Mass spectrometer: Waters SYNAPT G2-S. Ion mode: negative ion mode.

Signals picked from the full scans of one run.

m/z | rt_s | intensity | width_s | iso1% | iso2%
553.263 | 424 | 6.0e2 | 22 | - | -
323.185 | 424 | 5.2e2 | 49 | - | -
455.262 | 424 | 4.4e2 | 48 | - | -
443.226 | 429 | 1.8e3 | 49 | 36 | -
499.253 | 429 | 1.0e3 | 49 | - | -
313.202 | 429 | 7.0e2 | 49 | - | -
543.278 | 429 | 6.8e2 | 25 | - | -
453.247 | 429 | 6.0e2 | 37 | - | -
431.264 | 429 | 6.0e2 | 37 | - | -
343.175 | 432 | 2.0e3 | 24 | - | -
405.263 | 432 | 1.6e3 | 33 | - | -
457.241 | 432 | 8.7e2 | 45 | - | -
433.242 | 432 | 7.4e2 | 40 | - | -
419.264 | 432 | 7.1e2 | 17 | - | -
503.321 | 432 | 6.0e2 | 15 | - | -
345.227 | 432 | 5.0e2 | 33 | - | -
501.304 | 432 | 4.9e2 | 20 | - | -
403.232 | 432 | 3.1e2 | 43 | - | -
531.315 | 432 | 3.0e2 | 15 | - | -
304.157 | 436 | 1.9e3 | 15 | - | -
353.198 | 436 | 1.8e3 | 29 | - | -
351.162 | 436 | 1.3e3 | 20 | - | -
345.190 | 436 | 1.1e3 | 24 | - | -
239.084 | 436 | 7.3e2 | 20 | - | -
355.247 | 436 | 7.2e2 | 12 | - | -
439.160 | 436 | 7.0e2 | 17 | - | -
253.181 | 436 | 3.7e2 | 25 | - | -
225.060 | 441 | 1.8e3 | 28 | - | -
345.132 | 441 | 1.8e3 | 21 | - | -
333.191 | 441 | 1.7e3 | 17 | - | -
609.359 | 441 | 9.4e2 | 28 | - | -
319.153 | 441 | 7.1e2 | 28 | - | -
481.278 | 441 | 6.8e2 | 32 | - | -
347.208 | 441 | 6.8e2 | 33 | - | -
479.263 | 441 | 5.3e2 | 28 | - | -
309.206 | 441 | 3.7e2 | 36 | - | -
146.961 | 441 | 3.3e2 | 33 | - | -
277.142 | 444 | 1.4e3 | 32 | 22 | -
467.225 | 444 | 1.1e3 | 28 | 47 | -
445.278 | 444 | 1.0e3 | 24 | - | -
447.256 | 444 | 8.2e2 | 28 | - | -
340.212 | 444 | 6.7e2 | 28 | - | -
239.902 | 444 | 4.7e2 | 43 | - | -
482.282 | 444 | 3.9e2 | 32 | - | -
258.055 | 444 | 2.9e2 | 16 | - | -
441.283 | 444 | 2.9e2 | 53 | - | -
209.154 | 449 | 1.3e3 | 43 | - | -
265.145 | 449 | 1.3e3 | 36 | - | -
469.241 | 449 | 1.2e3 | 37 | - | -
393.190 | 449 | 1.1e3 | 33 | - | -
489.212 | 449 | 1.1e3 | 21 | - | -
457.278 | 449 | 5.7e2 | 28 | - | -
294.178 | 449 | 4.3e2 | 13 | - | -
373.162 | 449 | 3.8e2 | 25 | - | -
151.923 | 449 | 3.6e2 | 40 | - | -
335.148 | 449 | 3.2e2 | 28 | - | -
413.255 | 449 | 2.9e2 | 28 | - | -
463.193 | 452 | 2.0e3 | 20 | - | -
335.185 | 452 | 1.8e3 | 16 | - | -
453.211 | 452 | 1.6e3 | 16 | - | -
269.175 | 452 | 1.2e3 | 28 | - | -
383.206 | 452 | 1.0e3 | 25 | - | -
359.206 | 452 | 7.8e2 | 25 | - | -
371.206 | 452 | 6.8e2 | 20 | - | -
483.293 | 452 | 3.2e2 | 33 | - | -
289.143 | 452 | 2.8e2 | 16 | - | -
591.352 | 457 | 1.9e3 | 16 | - | -
337.201 | 457 | 6.0e2 | 48 | - | -
381.190 | 457 | 4.9e2 | 40 | - | -
235.171 | 457 | 4.8e2 | 20 | - | -
291.160 | 457 | 3.9e2 | 15 | - | -
242.943 | 457 | 3.6e2 | 41 | - | -
349.197 | 457 | 2.3e2 | 25 | - | -
425.254 | 460 | 1.7e3 | 20 | - | -
197.154 | 460 | 5.5e2 | 25 | - | -
102.957 | 460 | 4.7e2 | 16 | - | -
459.261 | 460 | 3.7e2 | 20 | - | -
423.201 | 460 | 3.0e2 | 36 | - | -
251.130 | 460 | 2.8e2 | 36 | - | -
367.157 | 460 | 2.7e2 | 40 | - | -
469.279 | 464 | 9.1e2 | 20 | 33 | -
409.187 | 464 | 6.8e2 | 36 | - | -
471.295 | 464 | 4.1e2 | 25 | - | -
279.158 | 469 | 1.2e3 | 23 | - | -
279.614 | 469 | 1.0e3 | 36 | - | -
379.212 | 469 | 9.1e2 | 20 | - | -
395.242 | 469 | 6.5e2 | 36 | - | -
223.170 | 469 | 6.1e2 | 23 | - | -
467.265 | 469 | 4.9e2 | 28 | - | -
212.002 | 469 | 4.7e2 | 93 | - | -
383.240 | 469 | 3.7e2 | 23 | - | -
464.235 | 469 | 2.7e2 | 28 | - | -
256.846 | 469 | 2.1e2 | 35 | - | -
289.619 | 472 | 8.4e2 | 44 | - | -
281.126 | 472 | 5.4e2 | 44 | - | -
600.228 | 472 | 3.3e2 | 31 | - | -
398.884 | 472 | 2.4e2 | 31 | - | -
465.208 | 477 | 1.3e3 | 20 | - | -
385.221 | 477 | 1.2e3 | 16 | - | -
243.196 | 477 | 2.7e2 | 28 | - | -
249.151 | 477 | 2.5e2 | 25 | - | -
393.171 | 480 | 6.0e2 | 31 | - | -
361.165 | 480 | 5.4e2 | 20 | - | -
307.193 | 480 | 3.8e2 | 28 | - | -
174.863 | 480 | 3.6e2 | 28 | - | -
280.114 | 480 | 3.3e2 | 44 | - | -
238.579 | 480 | 3.0e2 | 23 | - | -
323.188 | 480 | 2.5e2 | 40 | - | -
441.252 | 485 | 1.0e3 | 20 | - | -
313.238 | 485 | 6.4e2 | 23 | - | -
290.118 | 485 | 5.5e2 | 12 | - | -
411.238 | 485 | 4.1e2 | 23 | - | -
183.012 | 485 | 1.9e2 | 43 | - | -
213.015 | 485 | 1.8e2 | 28 | - | -
166.910 | 485 | 1.8e2 | 28 | - | -
187.097 | 485 | 1.6e2 | 48 | - | -
271.064 | 488 | 5.6e2 | 28 | - | -
604.870 | 488 | 1.9e2 | 48 | - | -
118.928 | 497 | 9.0e2 | 20 | - | -
311.222 | 497 | 4.2e2 | 28 | - | -
494.817 | 497 | 1.5e2 | 24 | - | -
343.248 | 500 | 1.4e3 | 16 | - | -
315.253 | 500 | 8.2e2 | 16 | - | -
187.941 | 500 | 3.0e2 | 49 | - | -
295.138 | 505 | 4.5e2 | 23 | - | -
529.305 | 505 | 4.4e2 | 20 | - | -
307.195 | 505 | 4.1e2 | 52 | - | -
176.860 | 505 | 1.9e2 | 31 | - | -
272.882 | 505 | 1.2e2 | 40 | - | -
295.226 | 513 | 3.7e2 | 33 | - | -
266.155 | 513 | 3.1e2 | 36 | - | -
335.225 | 513 | 3.0e2 | 52 | - | -
129.975 | 516 | 4.1e2 | 40 | - | -
231.932 | 516 | 2.3e2 | 68 | - | -
166.911 | 516 | 1.7e2 | 51 | - | -
354.825 | 516 | 1.6e2 | 31 | - | -
262.911 | 516 | 1.4e2 | 28 | - | -
233.154 | 520 | 5.5e2 | 40 | - | -
102.949 | 520 | 4.0e2 | 140 | - | -
604.866 | 520 | 1.8e2 | 28 | - | -
395.246 | 525 | 4.2e2 | 28 | - | -
315.254 | 528 | 1.5e3 | 16 | 23 | -
343.248 | 528 | 1.1e3 | 16 | - | -
311.168 | 528 | 9.2e2 | 71 | - | -
367.215 | 528 | 3.1e2 | 20 | - | -
489.275 | 528 | 2.4e2 | 36 | - | -
283.111 | 528 | 1.9e2 | 35 | - | -
473.281 | 533 | 1.2e3 | 41 | 36 | -
309.173 | 533 | 8.4e2 | 28 | - | -
266.150 | 533 | 4.8e2 | 100 | - | -
328.155 | 533 | 4.2e2 | 16 | - | -
283.135 | 536 | 3.5e2 | 25 | - | -
365.230 | 536 | 1.8e2 | 36 | - | -
271.226 | 541 | 7.0e2 | 36 | - | -
192.929 | 541 | 4.6e2 | 120 | - | -
146.923 | 541 | 4.5e2 | 44 | - | -
305.173 | 541 | 4.0e2 | 20 | - | -
326.089 | 541 | 2.0e2 | 44 | - | -
338.855 | 541 | 1.6e2 | 48 | - | -
150.916 | 544 | 5.2e2 | 125 | - | -
269.211 | 544 | 4.2e2 | 72 | - | -
321.209 | 544 | 3.5e2 | 104 | - | -
187.942 | 544 | 3.5e2 | 112 | - | -
328.903 | 548 | 6.1e2 | 116 | - | -
213.015 | 548 | 3.5e2 | 64 | - | -
240.910 | 548 | 2.3e2 | 32 | - | -
396.888 | 553 | 6.2e2 | 61 | - | -
367.245 | 553 | 4.4e2 | 20 | - | -
283.226 | 553 | 4.3e2 | 40 | - | -
309.151 | 553 | 3.6e2 | 28 | - | -
231.931 | 553 | 3.4e2 | 35 | - | -
462.266 | 553 | 2.4e2 | 25 | - | -
398.867 | 556 | 2.3e2 | 40 | - | -
264.856 | 561 | 4.0e2 | 53 | - | -
165.042 | 561 | 3.8e2 | 69 | - | -
257.211 | 561 | 3.2e2 | 36 | - | -
398.884 | 561 | 3.1e2 | 73 | - | -
598.850 | 561 | 2.8e2 | 56 | - | -
195.051 | 561 | 2.1e2 | 52 | - | -
532.865 | 561 | 1.7e2 | 33 | - | -
294.830 | 564 | 5.6e2 | 52 | - | -
177.903 | 564 | 3.8e2 | 60 | - | -
260.916 | 564 | 3.7e2 | 28 | - | -
462.876 | 564 | 3.7e2 | 48 | - | -
430.804 | 564 | 3.5e2 | 81 | - | -
311.258 | 564 | 3.4e2 | 40 | - | -
279.161 | 564 | 3.4e2 | 35 | - | -
312.170 | 564 | 3.3e2 | 41 | - | -
191.056 | 564 | 3.3e2 | 48 | - | -
412.859 | 564 | 3.0e2 | 73 | - | -
384.859 | 564 | 2.3e2 | 53 | - | -
250.839 | 569 | 3.2e2 | 52 | - | -
526.850 | 569 | 3.1e2 | 28 | - | -
316.871 | 569 | 2.6e2 | 56 | - | -
196.901 | 569 | 2.6e2 | 48 | - | -
150.056 | 569 | 2.2e2 | 81 | - | -
190.928 | 572 | 1.2e3 | 56 | - | -
326.902 | 572 | 1.2e3 | 63 | - | -
394.889 | 572 | 1.2e3 | 68 | - | -
230.013 | 572 | 1.1e3 | 64 | - | -
